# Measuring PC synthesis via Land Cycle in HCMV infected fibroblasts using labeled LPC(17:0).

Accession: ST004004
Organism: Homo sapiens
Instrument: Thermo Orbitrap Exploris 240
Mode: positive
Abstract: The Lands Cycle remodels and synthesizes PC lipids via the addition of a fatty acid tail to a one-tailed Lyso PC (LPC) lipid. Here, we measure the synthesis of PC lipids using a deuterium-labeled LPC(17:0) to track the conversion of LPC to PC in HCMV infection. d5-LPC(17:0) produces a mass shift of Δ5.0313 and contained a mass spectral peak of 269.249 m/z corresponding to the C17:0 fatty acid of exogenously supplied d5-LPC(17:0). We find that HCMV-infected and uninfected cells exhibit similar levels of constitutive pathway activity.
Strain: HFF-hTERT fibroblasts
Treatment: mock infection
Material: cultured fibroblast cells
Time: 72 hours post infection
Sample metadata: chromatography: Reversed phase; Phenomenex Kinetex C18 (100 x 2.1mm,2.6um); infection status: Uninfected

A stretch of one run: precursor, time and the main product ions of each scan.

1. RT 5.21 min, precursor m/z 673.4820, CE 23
158.9829 12
184.0731 100
240.7594 12
309.0916 12
641.4541 44

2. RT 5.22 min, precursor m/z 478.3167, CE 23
54.0234 84
72.0684 100
116.8573 96
152.1914 88
183.0165 85
237.1832 87
258.8565 90

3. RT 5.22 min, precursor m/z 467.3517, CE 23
250.1921 3
467.3515 100

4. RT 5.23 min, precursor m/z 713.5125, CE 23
184.0731 100
426.9762 21
527.5422 19
640.8523 17
681.4846 56
713.5096 88

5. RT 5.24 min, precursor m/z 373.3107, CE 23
66.9258 43
135.0011 50
163.8799 46
164.8489 41
202.2052 48
217.8374 47
224.7940 48
355.3439 54
357.0685 100
358.0685 54

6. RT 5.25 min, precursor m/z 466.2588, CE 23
86.9136 97
106.0131 93
346.2625 95
404.8101 100

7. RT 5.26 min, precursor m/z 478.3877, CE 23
56.0445 7
88.9781 7
147.1501 7
374.3440 7
478.3864 100

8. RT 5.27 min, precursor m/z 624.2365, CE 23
77.0258 61
160.9107 59
184.0735 100
221.0855 67
258.3055 58
295.1036 83
365.2276 52

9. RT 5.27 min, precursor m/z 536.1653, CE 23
98.0222 28
104.1073 30
120.1338 28
281.0508 59
299.0613 100
415.0363 86

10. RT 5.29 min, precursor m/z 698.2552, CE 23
83.8708 18
86.0847 19
104.1211 21
116.9697 17
184.0733 100
193.8748 19
221.0841 25
225.0426 26
239.0946 36
295.1034 57
369.1223 53
390.2443 18
404.1853 21
623.8565 22

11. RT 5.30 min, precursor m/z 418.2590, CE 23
57.9596 100
62.9992 68
70.0261 82
216.1742 72
242.9822 80
251.9545 77
359.0181 71

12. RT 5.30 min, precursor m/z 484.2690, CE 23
52.9043 13
87.1244 17
88.9786 17
112.9287 13
123.9601 14
133.0859 18
147.8695 13
182.1055 18
208.2441 14
391.1134 18
428.2878 19
449.4933 16
484.2732 100

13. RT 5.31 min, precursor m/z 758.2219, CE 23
149.0449 11
167.0554 12
221.0850 13
239.0951 22
281.0505 47
295.1034 11
299.0616 100
341.0195 11
355.0699 48
359.0283 37
415.0366 48
429.0887 79
503.1073 66
758.2209 11

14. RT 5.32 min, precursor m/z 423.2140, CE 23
73.0248 3
118.0920 3
140.9911 3
154.1223 5
171.1488 8
202.0595 4
335.9207 3
423.2136 100

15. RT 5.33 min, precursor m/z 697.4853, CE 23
153.1817 11
184.0734 100
295.1044 15
320.3560 13
521.0041 12
521.2367 14
632.3988 12
656.0158 11
665.4578 56

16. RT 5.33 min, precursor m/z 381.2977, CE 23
50.0375 3
75.0836 3
88.0691 3
92.1095 2
158.1001 3
217.1135 3
239.1104 2
312.1913 3
314.3013 3
381.2979 100

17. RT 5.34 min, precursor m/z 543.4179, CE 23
104.1070 30
168.8150 2
184.0733 45
436.9130 2
525.4058 12
540.3373 2
543.4174 100

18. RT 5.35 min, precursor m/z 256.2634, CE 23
256.2632 100

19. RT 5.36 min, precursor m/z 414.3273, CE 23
79.9858 4
224.0215 3
302.1436 6
374.4453 3
414.3271 100

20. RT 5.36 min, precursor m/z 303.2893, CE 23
51.0178 48
51.9845 43
62.0080 47
88.9781 67
124.0110 54
176.0936 54
202.0888 97
209.0546 50
237.1336 100
270.0252 60

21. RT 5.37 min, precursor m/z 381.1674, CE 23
54.0444 2
62.0922 2
144.0665 3
151.9601 3
153.8461 3
250.3167 3
259.7805 3
341.3311 3
381.1671 100

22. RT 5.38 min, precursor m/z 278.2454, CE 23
53.9895 7
140.9540 7
278.2453 100

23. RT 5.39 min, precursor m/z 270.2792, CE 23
270.2790 100

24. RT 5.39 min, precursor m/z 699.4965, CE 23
184.0733 100
227.0263 4
239.0948 6
305.6954 5
419.6623 4
431.7299 4
699.4965 45

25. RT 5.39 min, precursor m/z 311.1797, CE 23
81.9469 85
99.8950 86
138.9333 94
180.2012 84
225.8503 92
234.7645 88
303.7976 100

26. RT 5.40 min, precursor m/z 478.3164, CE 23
71.0930 94
87.9065 93
470.8353 100
471.7603 97

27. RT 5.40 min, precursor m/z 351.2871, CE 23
90.9766 3
91.9107 2
143.9477 2
282.9039 3
345.8178 2
351.2872 100

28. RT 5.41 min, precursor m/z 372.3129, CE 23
122.8824 2
134.1174 3
183.8327 2
256.2013 2
286.0104 2
354.3374 5
356.0726 3
357.0673 2
372.3135 100

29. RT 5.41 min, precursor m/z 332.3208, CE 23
73.0050 2
81.0697 2
86.8906 2
88.9784 3
156.8462 2
332.3205 100

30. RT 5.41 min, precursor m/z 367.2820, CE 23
59.9504 3
64.0071 2
155.0688 2
233.2319 2
242.9467 2
318.8633 2
343.1664 2
367.2819 100

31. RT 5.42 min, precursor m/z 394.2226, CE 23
70.9593 97
76.0255 91
118.9121 100
210.9834 87
319.2059 84
343.8461 98
350.6819 94
350.7421 89

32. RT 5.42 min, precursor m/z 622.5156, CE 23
184.0732 26
308.7270 5
392.8537 5
604.5036 9
622.5151 100

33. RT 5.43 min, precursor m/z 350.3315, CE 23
56.8893 86
90.0022 80
98.0555 100
212.0086 83
272.8999 80
273.7504 87
323.9420 78

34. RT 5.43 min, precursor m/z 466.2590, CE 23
54.9724 67
62.0503 75
117.1516 77
256.3242 79
312.3276 82
362.9415 78
441.3585 88
448.3184 100

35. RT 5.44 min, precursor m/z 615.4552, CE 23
80.1019 45
89.0597 100
94.0164 41
133.0857 76
177.1120 74
594.3036 38

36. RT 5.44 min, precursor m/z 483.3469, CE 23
86.1050 23
209.8636 21
371.2250 21
376.0070 22
427.2866 100
427.3164 20
448.8427 21
462.9713 20
483.3452 87

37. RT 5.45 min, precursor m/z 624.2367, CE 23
75.1045 89
121.0149 93
225.1330 82
295.1029 100
301.8961 84
396.7686 84

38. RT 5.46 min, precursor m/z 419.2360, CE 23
64.0064 83
74.0508 70
193.0930 81
230.1372 83
252.8638 87
353.8433 78
363.1715 100

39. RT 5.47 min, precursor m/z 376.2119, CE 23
95.1829 85
99.2194 87
129.6028 77
163.4835 77
188.7486 87
283.9332 77
311.7487 75
376.2087 100

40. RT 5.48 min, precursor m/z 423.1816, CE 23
140.1068 15
157.1335 51
304.7375 3
423.1814 100

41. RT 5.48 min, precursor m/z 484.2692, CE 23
53.0534 19
89.0599 30
223.8125 17
423.9307 18
428.2888 40
467.3539 31
484.2760 100

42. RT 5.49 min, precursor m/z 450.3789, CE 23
169.9319 92
186.0553 94
254.9034 93
259.3171 100
396.9753 86
440.4221 90

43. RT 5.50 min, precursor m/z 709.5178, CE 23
122.9351 3
147.0621 2
184.0733 100
374.8489 2
425.9462 2
669.9823 3
688.7571 2
709.5202 29

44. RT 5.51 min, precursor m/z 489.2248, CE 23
65.9553 3
89.9768 4
92.9904 3
157.1946 3
164.0147 3
203.0703 3
252.9772 3
364.7825 3
399.9127 3
400.9847 4
433.2505 4
473.3638 3
489.2255 100

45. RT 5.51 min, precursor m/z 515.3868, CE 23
104.1069 41
140.1395 2
184.0733 43
185.9669 2
263.1435 2
292.9641 2
323.7467 2
497.3738 17
497.8308 2
515.3861 100

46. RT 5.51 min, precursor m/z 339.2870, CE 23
50.0103 1
222.8964 1
264.8549 1
279.7881 1
307.8265 1
322.3194 1
339.2872 100

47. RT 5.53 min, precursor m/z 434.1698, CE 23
66.9831 80
69.0375 92
297.8922 100
322.1784 92

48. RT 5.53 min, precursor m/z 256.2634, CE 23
256.2632 100

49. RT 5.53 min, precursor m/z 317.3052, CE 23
51.0527 67
52.0546 74
55.0830 62
115.0446 72
233.9927 74
285.2991 100
302.3697 77
303.9690 71

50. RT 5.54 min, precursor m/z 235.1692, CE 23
179.1068 1
235.1692 100

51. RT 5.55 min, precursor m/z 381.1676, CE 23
257.2218 2
381.1673 100

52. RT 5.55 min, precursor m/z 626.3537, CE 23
66.0448 96
136.0524 100
149.8145 97
155.0272 90
191.1868 88
419.4560 93
460.5156 96
482.0525 97
515.4020 98

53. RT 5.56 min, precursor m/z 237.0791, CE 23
57.0598 2
102.0177 2
103.0389 3
126.1056 2
169.1195 2
237.0792 100

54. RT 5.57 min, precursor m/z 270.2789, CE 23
111.8856 3
176.8157 3
226.0224 3
226.9305 3
270.2790 100

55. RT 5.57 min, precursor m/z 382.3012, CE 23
53.9686 4
54.9557 4
110.9592 4
125.9254 4
126.9044 4
135.9579 4
136.0215 4
382.3004 100

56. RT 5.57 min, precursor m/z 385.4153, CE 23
67.8965 23
101.0406 32
140.0594 22
163.0605 83
181.0713 61
264.7280 21
281.0518 32
299.0614 100

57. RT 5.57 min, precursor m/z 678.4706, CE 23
184.0423 2
184.0732 100
217.0002 3
393.3260 2
664.8069 3
678.4709 26

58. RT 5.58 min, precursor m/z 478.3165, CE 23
75.0756 89
104.0273 88
148.9866 90
150.0029 91
197.9707 83
244.0744 100
269.1360 89
349.6887 89
443.3376 99
475.2750 83

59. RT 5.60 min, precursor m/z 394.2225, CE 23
72.0509 74
106.9442 93
196.0518 72
209.0987 91
209.1166 100
224.9038 74
331.7896 86

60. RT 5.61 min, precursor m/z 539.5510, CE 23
61.0674 95
261.7143 92
332.1404 100
402.6786 97
470.9756 96

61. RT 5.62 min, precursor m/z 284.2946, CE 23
284.2946 100

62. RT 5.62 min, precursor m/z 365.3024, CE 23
114.0638 1
115.0442 1
242.9356 1
365.3026 100

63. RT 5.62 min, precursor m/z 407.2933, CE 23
92.0707 1
304.7672 1
331.7944 1
407.2939 100

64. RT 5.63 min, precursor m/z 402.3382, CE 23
110.9588 86
126.1030 78
384.3321 100
392.8017 76

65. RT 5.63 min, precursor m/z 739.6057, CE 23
94.0386 34
145.0864 33
184.0738 100
343.7228 34
381.2981 65
485.4351 37
533.5330 41
602.6811 34
665.5488 36
699.8383 33

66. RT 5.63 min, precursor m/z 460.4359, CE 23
132.0124 53
271.8772 55
304.1031 58
341.2345 100
354.7751 55
408.2468 53
414.4431 61

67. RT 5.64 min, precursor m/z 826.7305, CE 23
102.1277 100

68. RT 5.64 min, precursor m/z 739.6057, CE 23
157.0662 4
184.0731 4
341.3051 15
440.3411 5
441.3380 100
607.5651 16
608.5685 2
707.5991 55
708.6033 2

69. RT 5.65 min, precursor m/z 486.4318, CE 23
64.0458 87
69.0037 94
115.9386 90
183.1636 100
218.7970 92
286.7815 87
394.8935 92

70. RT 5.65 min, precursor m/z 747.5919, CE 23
184.0733 2
747.5920 100

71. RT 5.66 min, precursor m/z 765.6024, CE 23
118.0266 19
184.0730 100
225.9836 19
388.6896 18
397.9661 18
407.2943 24
747.5879 93
765.5945 57

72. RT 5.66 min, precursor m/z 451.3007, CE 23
64.9923 1
199.8726 1
216.1763 1
309.8896 1
451.3011 100

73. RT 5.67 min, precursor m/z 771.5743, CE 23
88.1121 5
184.0734 6
224.2339 3
224.2813 3
240.9318 2
270.1149 3
619.1808 3
651.5220 3
713.4400 3
771.5818 100

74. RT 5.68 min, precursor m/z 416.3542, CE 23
53.0583 99
68.0789 94
100.8935 99
111.0821 93
302.3529 90
321.7162 100

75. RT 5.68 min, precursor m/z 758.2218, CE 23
149.0450 8
167.0556 9
184.0736 30
221.0849 14
239.0951 19
281.0511 32
295.1035 8
299.0618 100
355.0694 46
359.0285 31
415.0368 50
429.0884 58
503.1075 61
723.5963 12

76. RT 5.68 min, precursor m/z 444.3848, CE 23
62.9818 18
91.9258 21
116.0646 17
148.8703 20
267.2687 34
273.1078 18
280.0187 16
323.2253 24
324.2289 88
342.2395 100
359.0287 49
363.8697 16
391.6974 16
398.2657 91

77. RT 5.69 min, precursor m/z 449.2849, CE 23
73.0882 50
118.0624 60
159.9054 48
185.1141 46
341.8751 53
354.9601 49
362.3149 49
381.2979 100

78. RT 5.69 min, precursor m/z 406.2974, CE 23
58.9471 2
69.0076 2
120.9273 2
204.1881 2
243.1361 2
295.8239 2
406.2974 100

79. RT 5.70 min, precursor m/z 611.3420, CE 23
221.0841 4
267.0136 3
285.0242 8
295.0090 9
300.0620 3
313.0191 100
323.0755 3
355.0699 30
356.0704 30
357.0697 4
369.0815 27
416.0378 4
425.1445 5
490.0580 3

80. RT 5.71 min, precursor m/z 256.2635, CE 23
256.2632 100

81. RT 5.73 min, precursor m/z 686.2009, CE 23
184.0733 9
239.0944 11
299.0610 8
355.0696 26
356.0702 18
357.0682 30
359.0282 21
360.0285 14
361.0257 27
429.0879 50
430.0891 31
431.0865 100
503.2821 7
686.2061 14

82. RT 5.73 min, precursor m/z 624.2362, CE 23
239.0952 89
259.9267 68
271.0658 59
295.1039 100
369.1222 75
384.4725 60
426.6748 61
435.2886 66

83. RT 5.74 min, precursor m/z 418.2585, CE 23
312.1520 93
347.9201 77
418.2581 100

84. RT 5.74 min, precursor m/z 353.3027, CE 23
353.3026 100

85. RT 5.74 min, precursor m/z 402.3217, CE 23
248.9253 86
384.3347 100

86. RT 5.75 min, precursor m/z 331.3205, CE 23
77.8923 85
105.1263 83
201.9637 100
207.0761 85
210.9872 78
277.0188 84
289.2014 83
317.9587 88
329.0527 80

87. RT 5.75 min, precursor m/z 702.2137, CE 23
158.1043 39
184.0733 100
367.6948 35
429.0942 47
677.0692 43

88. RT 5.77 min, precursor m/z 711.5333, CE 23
184.0733 100
711.5329 41

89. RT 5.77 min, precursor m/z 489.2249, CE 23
79.0105 3
88.9782 3
115.1045 2
192.9265 2
247.9731 2
433.2510 3
489.2253 100

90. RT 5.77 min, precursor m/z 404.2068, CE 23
88.0224 82
92.9806 93
103.9678 100
191.8569 99
221.0362 87
233.1136 99

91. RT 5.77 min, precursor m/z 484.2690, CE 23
55.0080 11
60.9226 12
89.0598 20
91.9870 12
98.9334 11
124.0348 13
133.0862 12
390.8333 12
467.3564 14
484.2741 100
